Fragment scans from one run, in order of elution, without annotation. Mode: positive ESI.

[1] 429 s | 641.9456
| m/z | rel. int. |
|---|---|
| 89.063 | 17 |
| 133.090 | 22 |
| 144.082 | 11 |
| 166.095 | 7 |
| 177.117 | 15 |
| 357.241 | 9 |
| 375.256 | 7 |
| 639.423 | 100 |
| 639.912 | 8 |
| 640.428 | 39 |

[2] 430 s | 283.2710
| m/z | rel. int. |
|---|---|
| 83.089 | 75 |
| 93.073 | 71 |
| 95.089 | 72 |
| 97.068 | 58 |
| 97.104 | 58 |
| 107.089 | 77 |
| 121.105 | 100 |
| 135.120 | 91 |
| 149.137 | 62 |
| 163.153 | 48 |

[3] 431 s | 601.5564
| m/z | rel. int. |
|---|---|
| 139.115 | 10 |
| 149.137 | 11 |
| 153.132 | 12 |
| 167.148 | 11 |
| 181.164 | 10 |
| 247.249 | 41 |
| 265.260 | 75 |
| 266.264 | 15 |
| 283.271 | 100 |
| 284.274 | 20 |

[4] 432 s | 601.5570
| m/z | rel. int. |
|---|---|
| 149.136 | 12 |
| 153.131 | 13 |
| 167.147 | 12 |
| 233.085 | 14 |
| 247.248 | 45 |
| 265.260 | 78 |
| 266.264 | 15 |
| 283.271 | 100 |
| 284.274 | 20 |
| 381.106 | 22 |

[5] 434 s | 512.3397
| m/z | rel. int. |
|---|---|
| 89.063 | 10 |
| 133.089 | 11 |
| 149.064 | 6 |
| 177.115 | 8 |
| 339.231 | 4 |
| 357.238 | 3 |
| 509.330 | 12 |
| 509.830 | 10 |
| 510.332 | 6 |
| 512.341 | 100 |

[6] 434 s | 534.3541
| m/z | rel. int. |
|---|---|
| 89.063 | 5 |
| 133.090 | 5 |
| 531.401 | 100 |
| 531.843 | 5 |
| 532.405 | 39 |
| 534.353 | 54 |

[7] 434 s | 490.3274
| m/z | rel. int. |
|---|---|
| 89.062 | 5 |
| 133.089 | 5 |
| 487.374 | 100 |
| 487.822 | 6 |
| 488.313 | 4 |
| 488.378 | 49 |
| 490.326 | 33 |

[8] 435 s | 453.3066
| m/z | rel. int. |
|---|---|
| 89.062 | 16 |
| 103.043 | 7 |
| 133.088 | 12 |
| 146.099 | 5 |
| 149.063 | 8 |
| 227.111 | 5 |
| 450.296 | 31 |
| 450.795 | 17 |
| 453.305 | 100 |

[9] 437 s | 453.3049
| m/z | rel. int. |
|---|---|
| 85.101 | 10 |
| 89.065 | 7 |
| 133.086 | 7 |
| 149.064 | 7 |
| 177.115 | 7 |
| 296.208 | 6 |
| 450.295 | 28 |
| 450.798 | 12 |
| 451.303 | 8 |
| 453.306 | 100 |

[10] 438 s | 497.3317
| m/z | rel. int. |
|---|---|
| 87.044 | 3 |
| 89.064 | 3 |
| 133.090 | 4 |
| 144.081 | 4 |
| 375.211 | 4 |
| 415.197 | 5 |
| 433.209 | 5 |
| 494.320 | 8 |
| 494.825 | 10 |
| 497.334 | 100 |

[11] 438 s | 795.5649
| m/z | rel. int. |
|---|---|
| 89.061 | 1 |
| 133.090 | 1 |
| 252.274 | 1 |
| 264.275 | 5 |
| 265.279 | 1 |
| 518.503 | 2 |
| 536.520 | 1 |
| 698.573 | 1 |
| 792.612 | 1 |
| 795.564 | 100 |

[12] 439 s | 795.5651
| m/z | rel. int. |
|---|---|
| 133.091 | 1 |
| 264.274 | 3 |
| 265.277 | 1 |
| 337.108 | 1 |
| 506.511 | 1 |
| 518.509 | 1 |
| 519.514 | 1 |
| 536.517 | 2 |
| 698.577 | 1 |
| 795.566 | 100 |

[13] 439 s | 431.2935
| m/z | rel. int. |
|---|---|
| 120.083 | 23 |
| 149.066 | 17 |
| 166.095 | 13 |
| 197.021 | 16 |
| 233.078 | 13 |
| 428.285 | 71 |
| 428.783 | 53 |
| 429.283 | 12 |
| 429.329 | 100 |
| 431.290 | 72 |

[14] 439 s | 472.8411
| m/z | rel. int. |
|---|---|
| 89.064 | 100 |
| 133.088 | 61 |
| 144.081 | 45 |
| 149.066 | 43 |
| 207.063 | 30 |
| 215.033 | 29 |
| 277.102 | 34 |
| 337.113 | 36 |
| 415.193 | 30 |

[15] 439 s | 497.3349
| m/z | rel. int. |
|---|---|
| 89.062 | 4 |
| 133.088 | 4 |
| 177.116 | 4 |
| 333.193 | 4 |
| 377.226 | 3 |
| 415.192 | 4 |
| 494.324 | 20 |
| 494.829 | 12 |
| 495.329 | 7 |
| 497.334 | 100 |

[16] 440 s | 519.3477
| m/z | rel. int. |
|---|---|
| 71.089 | 2 |
| 89.063 | 7 |
| 133.087 | 6 |
| 177.118 | 5 |
| 333.195 | 2 |
| 449.181 | 2 |
| 516.343 | 11 |
| 516.840 | 8 |
| 517.386 | 31 |
| 519.348 | 100 |

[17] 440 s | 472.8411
| m/z | rel. int. |
|---|---|
| 85.105 | 20 |
| 89.063 | 61 |
| 133.090 | 100 |
| 144.081 | 18 |
| 177.116 | 54 |
| 251.084 | 21 |
| 289.169 | 18 |
| 333.196 | 20 |
| 415.198 | 20 |
| 450.296 | 22 |

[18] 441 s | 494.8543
| m/z | rel. int. |
|---|---|
| 85.104 | 47 |
| 89.063 | 100 |
| 133.089 | 85 |
| 144.080 | 33 |
| 177.119 | 46 |
| 251.085 | 22 |
| 289.165 | 21 |
| 333.201 | 29 |
| 419.239 | 21 |
| 492.309 | 23 |

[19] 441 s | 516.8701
| m/z | rel. int. |
|---|---|
| 89.062 | 94 |
| 133.088 | 100 |
| 144.083 | 32 |
| 166.097 | 28 |
| 177.119 | 59 |
| 285.067 | 25 |
| 333.196 | 45 |
| 449.176 | 30 |
| 514.323 | 61 |
| 515.335 | 27 |

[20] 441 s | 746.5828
| m/z | rel. int. |
|---|---|
| 89.063 | 62 |
| 113.136 | 16 |
| 133.090 | 100 |
| 177.116 | 68 |
| 183.216 | 21 |
| 221.144 | 22 |
| 315.295 | 15 |
| 729.556 | 28 |
| 743.472 | 18 |
| 746.583 | 67 |

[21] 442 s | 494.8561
| m/z | rel. int. |
|---|---|
| 85.107 | 32 |
| 89.062 | 67 |
| 102.073 | 26 |
| 133.088 | 100 |
| 177.117 | 36 |
| 251.090 | 33 |
| 277.100 | 25 |
| 355.225 | 22 |
| 377.225 | 24 |
| 419.241 | 21 |

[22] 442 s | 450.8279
| m/z | rel. int. |
|---|---|
| 89.063 | 100 |
| 133.089 | 91 |
| 149.063 | 45 |
| 197.021 | 42 |
| 215.027 | 42 |
| 251.089 | 61 |
| 375.337 | 37 |
| 385.320 | 64 |
| 407.068 | 36 |
| 428.281 | 53 |

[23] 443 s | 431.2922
| m/z | rel. int. |
|---|---|
| 89.062 | 6 |
| 133.093 | 5 |
| 215.029 | 4 |
| 251.086 | 7 |
| 277.102 | 4 |
| 406.270 | 4 |
| 428.286 | 29 |
| 428.785 | 21 |
| 429.331 | 100 |
| 431.292 | 55 |

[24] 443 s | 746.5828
| m/z | rel. int. |
|---|---|
| 89.062 | 32 |
| 113.136 | 15 |
| 117.094 | 12 |
| 133.090 | 100 |
| 177.117 | 57 |
| 183.215 | 21 |
| 221.143 | 16 |
| 315.300 | 12 |
| 729.559 | 25 |
| 746.585 | 52 |

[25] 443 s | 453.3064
| m/z | rel. int. |
|---|---|
| 89.063 | 9 |
| 133.088 | 6 |
| 207.058 | 3 |
| 210.123 | 3 |
| 251.085 | 5 |
| 296.199 | 5 |
| 450.296 | 42 |
| 450.798 | 27 |
| 451.301 | 14 |
| 453.306 | 100 |

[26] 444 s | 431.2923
| m/z | rel. int. |
|---|---|
| 89.062 | 8 |
| 165.097 | 10 |
| 215.031 | 6 |
| 251.084 | 6 |
| 277.102 | 8 |
| 406.271 | 8 |
| 428.282 | 42 |
| 428.786 | 36 |
| 429.329 | 100 |
| 431.294 | 37 |

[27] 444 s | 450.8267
| m/z | rel. int. |
|---|---|
| 89.063 | 72 |
| 133.092 | 90 |
| 177.115 | 44 |
| 197.017 | 49 |
| 215.027 | 66 |
| 233.074 | 43 |
| 251.086 | 100 |
| 277.100 | 58 |
| 285.071 | 64 |
| 428.281 | 69 |

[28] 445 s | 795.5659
| m/z | rel. int. |
|---|---|
| 89.063 | 1 |
| 133.089 | 1 |
| 252.271 | 1 |
| 264.277 | 2 |
| 518.510 | 1 |
| 698.580 | 1 |
| 795.566 | 100 |

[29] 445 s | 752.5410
| m/z | rel. int. |
|---|---|
| 751.538 | 100 |
| 752.541 | 38 |

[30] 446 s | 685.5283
| m/z | rel. int. |
|---|---|
| 85.103 | 20 |
| 89.063 | 66 |
| 113.135 | 9 |
| 117.094 | 12 |
| 133.089 | 100 |
| 177.117 | 43 |
| 183.217 | 13 |
| 221.145 | 12 |
| 315.297 | 10 |
| 619.453 | 9 |

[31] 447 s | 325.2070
| m/z | rel. int. |
|---|---|
| 105.037 | 1 |
| 179.003 | 1 |
| 197.017 | 1 |
| 215.029 | 3 |
| 269.142 | 11 |
| 270.147 | 2 |
| 325.207 | 100 |

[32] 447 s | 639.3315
| m/z | rel. int. |
|---|---|
| 133.090 | 7 |
| 325.208 | 100 |
| 326.210 | 18 |
| 337.114 | 73 |
| 338.117 | 15 |
| 636.436 | 4 |

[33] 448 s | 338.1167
| m/z | rel. int. |
|---|---|
| 163.033 | 37 |
| 181.044 | 32 |
| 207.059 | 56 |
| 225.071 | 36 |
| 233.079 | 43 |
| 251.088 | 100 |
| 277.101 | 59 |
| 318.215 | 41 |
| 321.130 | 44 |
| 338.119 | 94 |

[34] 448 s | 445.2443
| m/z | rel. int. |
|---|---|
| 179.072 | 7 |
| 259.041 | 5 |
| 315.106 | 6 |
| 333.116 | 4 |
| 389.180 | 9 |
| 443.346 | 100 |
| 445.245 | 23 |

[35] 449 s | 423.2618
| m/z | rel. int. |
|---|---|
| 134.988 | 9 |
| 152.999 | 40 |
| 162.983 | 32 |
| 180.994 | 100 |
| 181.998 | 4 |
| 199.005 | 17 |
| 237.058 | 5 |

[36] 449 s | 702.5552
| m/z | rel. int. |
|---|---|
| 85.105 | 11 |
| 89.063 | 52 |
| 133.089 | 100 |
| 177.117 | 47 |
| 183.216 | 23 |
| 221.143 | 11 |
| 315.298 | 11 |
| 503.317 | 11 |
| 685.528 | 23 |
| 702.553 | 35 |

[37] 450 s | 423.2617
| m/z | rel. int. |
|---|---|
| 134.988 | 11 |
| 152.999 | 48 |
| 162.983 | 36 |
| 180.994 | 100 |
| 181.998 | 4 |
| 199.005 | 16 |
| 237.058 | 4 |

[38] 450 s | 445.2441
| m/z | rel. int. |
|---|---|
| 179.073 | 7 |
| 259.041 | 6 |
| 315.105 | 7 |
| 333.116 | 5 |
| 389.180 | 11 |
| 443.346 | 100 |
| 445.244 | 23 |

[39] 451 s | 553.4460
| m/z | rel. int. |
|---|---|
| 71.088 | 14 |
| 85.102 | 7 |
| 89.063 | 54 |
| 90.068 | 5 |
| 133.090 | 100 |
| 134.092 | 6 |
| 177.117 | 33 |
| 183.212 | 8 |
| 221.142 | 5 |
| 371.234 | 10 |

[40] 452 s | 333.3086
| m/z | rel. int. |
|---|---|
| 89.063 | 5 |
| 105.036 | 27 |
| 149.063 | 100 |
| 150.067 | 12 |
| 197.019 | 9 |
| 215.029 | 11 |
| 240.279 | 7 |

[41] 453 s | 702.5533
| m/z | rel. int. |
|---|---|
| 89.063 | 54 |
| 133.090 | 100 |
| 177.116 | 56 |
| 183.216 | 27 |
| 221.144 | 25 |
| 271.271 | 12 |
| 503.319 | 14 |
| 685.527 | 22 |
| 699.449 | 13 |
| 702.555 | 44 |

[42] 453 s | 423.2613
| m/z | rel. int. |
|---|---|
| 89.063 | 6 |
| 133.089 | 5 |
| 134.987 | 10 |
| 152.999 | 44 |
| 162.983 | 32 |
| 180.994 | 100 |
| 181.997 | 4 |
| 199.005 | 15 |
| 237.057 | 5 |

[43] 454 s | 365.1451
| m/z | rel. int. |
|---|---|
| 105.035 | 6 |
| 161.069 | 7 |
| 205.097 | 5 |
| 207.060 | 9 |
| 233.074 | 5 |
| 243.105 | 10 |
| 251.086 | 8 |
| 362.236 | 7 |
| 362.741 | 7 |
| 365.144 | 100 |

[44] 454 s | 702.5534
| m/z | rel. int. |
|---|---|
| 89.063 | 40 |
| 133.089 | 100 |
| 177.117 | 56 |
| 183.216 | 26 |
| 221.142 | 16 |
| 407.067 | 16 |
| 685.525 | 23 |
| 699.445 | 33 |
| 700.451 | 19 |
| 702.555 | 39 |

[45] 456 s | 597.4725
| m/z | rel. int. |
|---|---|
| 85.103 | 12 |
| 89.062 | 63 |
| 113.137 | 9 |
| 133.090 | 100 |
| 177.116 | 41 |
| 183.212 | 14 |
| 375.151 | 19 |
| 407.064 | 10 |
| 473.225 | 13 |
| 595.263 | 48 |

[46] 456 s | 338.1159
| m/z | rel. int. |
|---|---|
| 251.088 | 41 |
| 277.100 | 36 |
| 338.115 | 100 |

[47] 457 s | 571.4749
| m/z | rel. int. |
|---|---|
| 85.104 | 10 |
| 89.062 | 58 |
| 133.089 | 100 |
| 134.092 | 8 |
| 177.116 | 37 |
| 183.216 | 14 |
| 221.143 | 9 |
| 337.109 | 7 |
| 371.237 | 27 |
| 553.441 | 17 |

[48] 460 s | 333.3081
| m/z | rel. int. |
|---|---|
| 89.062 | 4 |
| 105.037 | 37 |
| 106.039 | 4 |
| 149.063 | 100 |
| 150.066 | 18 |

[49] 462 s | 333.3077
| m/z | rel. int. |
|---|---|
| 89.063 | 6 |
| 105.036 | 39 |
| 106.039 | 4 |
| 149.063 | 100 |
| 150.066 | 13 |
| 197.014 | 5 |
| 215.028 | 5 |
| 331.216 | 3 |

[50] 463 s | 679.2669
| m/z | rel. int. |
|---|---|
| 337.112 | 49 |
| 338.117 | 6 |
| 365.144 | 100 |
| 366.149 | 19 |
| 677.497 | 26 |

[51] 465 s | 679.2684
| m/z | rel. int. |
|---|---|
| 89.064 | 4 |
| 133.088 | 5 |
| 337.111 | 50 |
| 338.115 | 9 |
| 365.145 | 100 |
| 366.148 | 22 |
| 367.149 | 3 |
| 677.497 | 24 |

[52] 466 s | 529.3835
| m/z | rel. int. |
|---|---|
| 89.063 | 7 |
| 133.090 | 11 |
| 149.065 | 3 |
| 177.116 | 5 |
| 327.208 | 4 |
| 526.354 | 3 |
| 529.383 | 100 |

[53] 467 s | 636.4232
| m/z | rel. int. |
|---|---|
| 89.063 | 3 |
| 133.088 | 6 |
| 144.079 | 4 |
| 177.116 | 4 |
| 325.204 | 6 |
| 333.194 | 3 |
| 337.111 | 4 |
| 633.469 | 30 |
| 634.471 | 18 |
| 636.421 | 100 |

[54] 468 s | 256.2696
| m/z | rel. int. |
|---|---|
| 88.078 | 16 |
| 102.093 | 14 |
| 116.109 | 5 |
| 144.142 | 4 |
| 186.190 | 3 |
| 256.269 | 100 |

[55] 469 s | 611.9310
| m/z | rel. int. |
|---|---|
| 89.060 | 40 |
| 124.083 | 14 |
| 133.090 | 65 |
| 134.093 | 20 |
| 144.083 | 31 |
| 177.116 | 41 |
| 333.197 | 34 |
| 407.069 | 15 |
| 609.356 | 100 |
| 610.362 | 63 |

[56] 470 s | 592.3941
| m/z | rel. int. |
|---|---|
| 133.089 | 5 |
| 337.114 | 4 |
| 589.442 | 99 |
| 590.445 | 41 |
| 592.394 | 100 |

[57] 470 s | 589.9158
| m/z | rel. int. |
|---|---|
| 89.062 | 93 |
| 133.089 | 100 |
| 177.118 | 51 |
| 279.082 | 28 |
| 337.115 | 46 |
| 365.140 | 38 |
| 529.384 | 33 |
| 587.428 | 29 |

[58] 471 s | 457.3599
| m/z | rel. int. |
|---|---|
| 149.064 | 5 |
| 455.343 | 17 |
| 457.359 | 100 |

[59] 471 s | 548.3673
| m/z | rel. int. |
|---|---|
| 133.090 | 6 |
| 144.079 | 4 |
| 177.116 | 5 |
| 337.113 | 18 |
| 338.114 | 5 |
| 377.224 | 5 |
| 545.356 | 11 |
| 545.414 | 100 |
| 546.418 | 42 |
| 548.366 | 92 |

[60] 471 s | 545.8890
| m/z | rel. int. |
|---|---|
| 89.063 | 22 |
| 102.072 | 12 |
| 133.090 | 26 |
| 144.081 | 26 |
| 166.094 | 13 |
| 177.115 | 19 |
| 233.082 | 25 |
| 337.113 | 100 |
| 338.114 | 15 |
| 377.223 | 11 |

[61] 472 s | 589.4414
| m/z | rel. int. |
|---|---|
| 133.091 | 3 |
| 177.114 | 2 |
| 177.130 | 2 |
| 337.113 | 3 |
| 410.366 | 2 |
| 529.383 | 3 |
| 587.423 | 2 |
| 589.443 | 100 |

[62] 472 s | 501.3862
| m/z | rel. int. |
|---|---|
| 89.060 | 2 |
| 177.113 | 2 |
| 499.384 | 13 |
| 501.389 | 100 |

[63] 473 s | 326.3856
| m/z | rel. int. |
|---|---|
| 186.226 | 25 |
| 187.229 | 4 |
| 215.026 | 2 |
| 326.385 | 100 |

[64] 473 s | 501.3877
| m/z | rel. int. |
|---|---|
| 133.089 | 2 |
| 166.096 | 2 |
| 177.117 | 2 |
| 377.217 | 2 |
| 499.383 | 11 |
| 501.387 | 100 |

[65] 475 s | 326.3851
| m/z | rel. int. |
|---|---|
| 186.226 | 19 |
| 267.063 | 4 |
| 326.385 | 100 |

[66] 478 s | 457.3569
| m/z | rel. int. |
|---|---|
| 149.062 | 6 |
| 455.341 | 43 |
| 457.360 | 100 |

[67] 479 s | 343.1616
| m/z | rel. int. |
|---|---|
| 105.036 | 100 |
| 163.079 | 90 |
| 164.081 | 17 |
| 215.025 | 4 |

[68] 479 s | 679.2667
| m/z | rel. int. |
|---|---|
| 337.112 | 52 |
| 338.115 | 11 |
| 365.143 | 100 |
| 366.147 | 26 |
| 367.148 | 5 |
| 677.493 | 7 |

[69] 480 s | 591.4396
| m/z | rel. int. |
|---|---|
| 411.372 | 100 |
| 412.375 | 30 |
| 413.373 | 4 |
| 429.382 | 5 |
| 589.440 | 32 |

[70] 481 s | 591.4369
| m/z | rel. int. |
|---|---|
| 337.109 | 4 |
| 411.370 | 100 |
| 412.374 | 31 |
| 413.378 | 8 |
| 429.379 | 6 |
| 589.375 | 7 |
| 589.440 | 29 |

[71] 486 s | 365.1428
| m/z | rel. int. |
|---|---|
| 243.101 | 5 |
| 337.212 | 17 |
| 338.216 | 3 |
| 365.144 | 100 |

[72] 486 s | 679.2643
| m/z | rel. int. |
|---|---|
| 337.111 | 40 |
| 338.115 | 11 |
| 365.143 | 100 |
| 366.146 | 22 |

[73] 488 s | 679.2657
| m/z | rel. int. |
|---|---|
| 337.111 | 47 |
| 338.114 | 9 |
| 365.143 | 100 |
| 366.147 | 24 |
| 367.149 | 4 |

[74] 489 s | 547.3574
| m/z | rel. int. |
|---|---|
| 133.089 | 5 |
| 233.085 | 6 |
| 283.269 | 49 |
| 284.243 | 4 |
| 284.272 | 17 |
| 337.110 | 35 |
| 545.348 | 31 |
| 545.414 | 34 |
| 545.835 | 12 |
| 547.360 | 100 |

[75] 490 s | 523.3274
| m/z | rel. int. |
|---|---|
| 89.061 | 14 |
| 283.268 | 100 |
| 284.269 | 27 |
| 521.380 | 9 |
| 523.331 | 71 |

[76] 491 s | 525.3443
| m/z | rel. int. |
|---|---|
| 133.091 | 7 |
| 283.268 | 82 |
| 284.271 | 14 |
| 337.112 | 6 |
| 522.604 | 12 |
| 523.330 | 28 |
| 523.616 | 11 |
| 523.830 | 11 |
| 525.343 | 100 |

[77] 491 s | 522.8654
| m/z | rel. int. |
|---|---|
| 283.269 | 100 |
| 284.271 | 20 |
| 377.229 | 8 |

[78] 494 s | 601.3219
| m/z | rel. int. |
|---|---|
| 179.071 | 13 |
| 259.040 | 15 |
| 315.102 | 39 |
| 316.106 | 6 |
| 471.182 | 11 |
| 499.253 | 14 |
| 527.249 | 14 |
| 545.260 | 14 |
| 546.262 | 6 |
| 601.323 | 100 |

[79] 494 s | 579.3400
| m/z | rel. int. |
|---|---|
| 152.997 | 8 |
| 162.982 | 8 |
| 180.993 | 48 |
| 199.004 | 11 |
| 216.994 | 9 |
| 235.004 | 33 |
| 237.057 | 9 |
| 244.990 | 24 |
| 263.001 | 100 |
| 319.064 | 11 |

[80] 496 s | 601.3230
| m/z | rel. int. |
|---|---|
| 179.072 | 13 |
| 259.039 | 15 |
| 315.103 | 36 |
| 316.107 | 6 |
| 471.183 | 9 |
| 499.254 | 11 |
| 527.250 | 14 |
| 545.260 | 18 |
| 546.262 | 5 |
| 601.323 | 100 |

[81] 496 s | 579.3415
| m/z | rel. int. |
|---|---|
| 152.997 | 10 |
| 180.993 | 48 |
| 199.004 | 11 |
| 219.010 | 8 |
| 235.005 | 33 |
| 237.057 | 9 |
| 244.989 | 22 |
| 263.000 | 100 |
| 264.005 | 9 |
| 319.065 | 14 |

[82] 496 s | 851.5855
| m/z | rel. int. |
|---|---|
| 89.063 | 2 |
| 283.269 | 5 |
| 284.270 | 4 |
| 337.112 | 3 |
| 601.328 | 2 |
| 668.664 | 2 |
| 847.575 | 2 |
| 848.557 | 3 |
| 849.536 | 2 |
| 851.587 | 100 |

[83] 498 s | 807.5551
| m/z | rel. int. |
|---|---|
| 184.076 | 5 |
| 223.185 | 2 |
| 283.270 | 3 |
| 284.271 | 3 |
| 337.109 | 2 |
| 341.307 | 2 |
| 804.526 | 2 |
| 805.027 | 1 |
| 805.539 | 3 |
| 807.560 | 100 |

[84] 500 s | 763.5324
| m/z | rel. int. |
|---|---|
| 184.078 | 6 |
| 283.267 | 4 |
| 284.269 | 4 |
| 337.112 | 5 |
| 338.106 | 3 |
| 355.075 | 5 |
| 447.245 | 3 |
| 760.506 | 8 |
| 761.009 | 4 |
| 763.532 | 100 |

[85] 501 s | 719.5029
| m/z | rel. int. |
|---|---|
| 184.077 | 13 |
| 264.272 | 7 |
| 337.110 | 13 |
| 438.302 | 5 |
| 716.424 | 5 |
| 716.476 | 24 |
| 716.980 | 20 |
| 717.480 | 13 |
| 717.986 | 5 |
| 719.505 | 100 |

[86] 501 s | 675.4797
| m/z | rel. int. |
|---|---|
| 337.110 | 47 |
| 338.113 | 7 |
| 365.143 | 100 |
| 366.148 | 13 |
| 675.479 | 91 |

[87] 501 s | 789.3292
| m/z | rel. int. |
|---|---|
| 147.050 | 4 |
| 184.077 | 72 |
| 185.078 | 7 |
| 337.112 | 13 |
| 338.113 | 3 |
| 356.076 | 9 |
| 357.075 | 7 |
| 445.239 | 4 |
| 605.563 | 5 |
| 789.334 | 100 |

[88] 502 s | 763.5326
| m/z | rel. int. |
|---|---|
| 184.077 | 11 |
| 337.113 | 11 |
| 355.077 | 5 |
| 365.156 | 5 |
| 760.500 | 13 |
| 761.005 | 9 |
| 761.453 | 5 |
| 761.514 | 5 |
| 763.535 | 100 |

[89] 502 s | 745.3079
| m/z | rel. int. |
|---|---|
| 283.271 | 3 |
| 337.110 | 3 |
| 356.076 | 5 |
| 357.077 | 8 |
| 745.307 | 100 |

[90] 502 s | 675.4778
| m/z | rel. int. |
|---|---|
| 337.111 | 56 |
| 338.113 | 7 |
| 365.143 | 100 |
| 366.146 | 12 |
| 672.447 | 24 |
| 672.950 | 9 |
| 673.455 | 12 |
| 675.475 | 40 |

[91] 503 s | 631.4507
| m/z | rel. int. |
|---|---|
| 337.109 | 4 |
| 365.134 | 2 |
| 631.450 | 100 |

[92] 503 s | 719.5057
| m/z | rel. int. |
|---|---|
| 184.078 | 29 |
| 252.272 | 10 |
| 264.276 | 18 |
| 337.107 | 12 |
| 355.073 | 7 |
| 467.317 | 9 |
| 716.470 | 18 |
| 716.980 | 18 |
| 717.476 | 16 |
| 719.511 | 100 |

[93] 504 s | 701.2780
| m/z | rel. int. |
|---|---|
| 117.090 | 4 |
| 175.138 | 3 |
| 184.076 | 6 |
| 356.081 | 4 |
| 357.074 | 6 |
| 698.434 | 2 |
| 699.467 | 3 |
| 701.279 | 100 |

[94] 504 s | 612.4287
| m/z | rel. int. |
|---|---|
| 163.079 | 6 |
| 283.270 | 12 |
| 337.107 | 13 |
| 608.895 | 9 |
| 609.352 | 56 |
| 610.344 | 28 |
| 612.423 | 100 |

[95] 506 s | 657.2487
| m/z | rel. int. |
|---|---|
| 337.113 | 12 |
| 338.113 | 21 |
| 339.115 | 18 |
| 340.116 | 11 |
| 657.249 | 100 |

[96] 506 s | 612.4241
| m/z | rel. int. |
|---|---|
| 331.222 | 6 |
| 337.110 | 12 |
| 356.079 | 9 |
| 357.074 | 8 |
| 365.144 | 7 |
| 608.888 | 6 |
| 609.353 | 45 |
| 609.863 | 7 |
| 610.347 | 18 |
| 612.424 | 100 |

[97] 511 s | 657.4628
| m/z | rel. int. |
|---|---|
| 337.111 | 12 |
| 339.118 | 13 |
| 340.120 | 5 |
| 657.467 | 100 |

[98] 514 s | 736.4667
| m/z | rel. int. |
|---|---|
| 162.024 | 10 |
| 165.094 | 65 |
| 166.096 | 13 |
| 179.051 | 58 |
| 180.053 | 11 |
| 184.075 | 9 |
| 233.061 | 17 |
| 308.096 | 100 |
| 309.098 | 11 |
| 337.110 | 15 |

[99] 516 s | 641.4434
| m/z | rel. int. |
|---|---|
| 117.094 | 4 |
| 325.203 | 5 |
| 337.110 | 14 |
| 641.446 | 100 |

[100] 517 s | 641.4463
| m/z | rel. int. |
|---|---|
| 157.127 | 3 |
| 175.137 | 3 |
| 311.302 | 3 |
| 325.204 | 7 |
| 337.109 | 10 |
| 338.117 | 4 |
| 641.447 | 100 |

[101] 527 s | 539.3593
| m/z | rel. int. |
|---|---|
| 282.285 | 5 |
| 311.297 | 26 |
| 312.301 | 9 |
| 337.113 | 6 |
| 536.621 | 6 |
| 537.342 | 23 |
| 537.849 | 7 |
| 539.355 | 100 |

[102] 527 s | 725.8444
| m/z | rel. int. |
|---|---|
| 186.128 | 14 |
| 337.112 | 8 |
| 438.298 | 9 |
| 447.299 | 12 |
| 496.337 | 12 |
| 505.343 | 9 |
| 542.486 | 10 |
| 666.489 | 14 |
| 723.487 | 9 |
| 725.844 | 100 |

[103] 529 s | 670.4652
| m/z | rel. int. |
|---|---|
| 117.094 | 3 |
| 233.177 | 3 |
| 262.263 | 3 |
| 280.272 | 3 |
| 337.110 | 4 |
| 505.345 | 3 |
| 621.421 | 3 |
| 667.448 | 3 |
| 667.529 | 3 |
| 670.468 | 100 |

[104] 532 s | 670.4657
| m/z | rel. int. |
|---|---|
| 175.137 | 3 |
| 262.261 | 5 |
| 337.102 | 6 |
| 447.297 | 6 |
| 667.516 | 3 |
| 670.465 | 100 |

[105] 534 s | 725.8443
| m/z | rel. int. |
|---|---|
| 117.092 | 6 |
| 389.256 | 9 |
| 409.275 | 8 |
| 438.297 | 9 |
| 447.300 | 5 |
| 467.317 | 5 |
| 542.499 | 10 |
| 666.490 | 6 |
| 679.463 | 7 |
| 725.842 | 100 |

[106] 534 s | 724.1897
| m/z | rel. int. |
|---|---|
| 117.091 | 92 |
| 175.135 | 84 |
| 380.253 | 100 |
| 409.776 | 89 |
| 438.799 | 84 |
| 447.297 | 89 |
| 467.320 | 85 |
| 467.811 | 83 |
| 542.505 | 76 |
| 666.496 | 84 |

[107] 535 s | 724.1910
| m/z | rel. int. |
|---|---|
| 117.091 | 47 |
| 215.148 | 42 |
| 371.246 | 44 |
| 438.295 | 100 |
| 467.322 | 55 |
| 496.331 | 58 |
| 542.495 | 59 |
| 554.383 | 44 |
| 621.432 | 45 |
| 666.488 | 45 |

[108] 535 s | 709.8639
| m/z | rel. int. |
|---|---|
| 87.045 | 9 |
| 99.083 | 11 |
| 108.087 | 11 |
| 117.094 | 22 |
| 166.132 | 8 |
| 175.135 | 19 |
| 233.180 | 11 |
| 337.107 | 12 |
| 365.140 | 100 |
| 366.143 | 29 |

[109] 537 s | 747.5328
| m/z | rel. int. |
|---|---|
| 184.073 | 8 |
| 310.312 | 5 |
| 311.305 | 5 |
| 337.108 | 10 |
| 725.840 | 5 |
| 744.510 | 7 |
| 745.468 | 8 |
| 747.532 | 100 |

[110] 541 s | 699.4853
| m/z | rel. int. |
|---|---|
| 99.082 | 4 |
| 117.092 | 5 |
| 175.138 | 6 |
| 184.075 | 100 |
| 185.078 | 4 |
| 311.298 | 12 |
| 337.112 | 5 |
| 447.295 | 3 |
| 699.485 | 88 |

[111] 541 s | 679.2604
| m/z | rel. int. |
|---|---|
| 337.109 | 45 |
| 338.112 | 7 |
| 365.140 | 100 |
| 366.143 | 21 |
| 367.148 | 4 |

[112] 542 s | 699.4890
| m/z | rel. int. |
|---|---|
| 87.047 | 4 |
| 115.078 | 4 |
| 117.091 | 10 |
| 175.133 | 9 |
| 184.075 | 80 |
| 233.181 | 3 |
| 447.296 | 3 |
| 505.342 | 3 |
| 563.380 | 4 |
| 699.486 | 100 |

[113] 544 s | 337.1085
| m/z | rel. int. |
|---|---|
| 149.062 | 2 |
| 256.266 | 3 |
| 298.315 | 16 |
| 299.321 | 3 |
| 335.190 | 4 |
| 337.109 | 100 |

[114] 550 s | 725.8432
| m/z | rel. int. |
|---|---|
| 117.093 | 8 |
| 389.257 | 5 |
| 409.270 | 6 |
| 438.294 | 9 |
| 447.298 | 6 |
| 467.320 | 7 |
| 496.339 | 7 |
| 525.357 | 5 |
| 563.382 | 5 |
| 725.843 | 100 |

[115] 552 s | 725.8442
| m/z | rel. int. |
|---|---|
| 186.125 | 6 |
| 389.252 | 6 |
| 438.293 | 7 |
| 467.313 | 8 |
| 496.334 | 5 |
| 496.836 | 6 |
| 563.381 | 8 |
| 621.424 | 6 |
| 679.469 | 5 |
| 725.842 | 100 |

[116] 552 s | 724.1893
| m/z | rel. int. |
|---|---|
| 117.092 | 100 |
| 175.135 | 75 |
| 380.251 | 77 |
| 389.254 | 99 |
| 438.295 | 98 |
| 447.297 | 80 |
| 467.317 | 85 |
| 496.836 | 77 |
| 621.427 | 73 |
| 679.473 | 84 |

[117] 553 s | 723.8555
| m/z | rel. int. |
|---|---|
| 117.093 | 100 |
| 175.136 | 81 |
| 380.253 | 71 |
| 389.258 | 66 |
| 409.272 | 66 |
| 438.292 | 64 |
| 447.293 | 68 |
| 467.314 | 64 |
| 496.336 | 61 |
| 679.473 | 72 |

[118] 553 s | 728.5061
| m/z | rel. int. |
|---|---|
| 117.092 | 4 |
| 184.074 | 5 |
| 505.340 | 4 |
| 621.428 | 4 |
| 725.508 | 91 |
| 725.842 | 100 |
| 726.177 | 65 |
| 726.512 | 35 |
| 726.844 | 14 |
| 728.507 | 65 |

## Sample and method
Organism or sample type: Homo sapiens
MS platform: maXis
Preparation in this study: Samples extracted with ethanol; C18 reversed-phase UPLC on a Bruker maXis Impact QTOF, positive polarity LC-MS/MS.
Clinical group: healthy late preterm infant
Method: C18 RP-UPLC maXis Impact positive mode
Material: feces
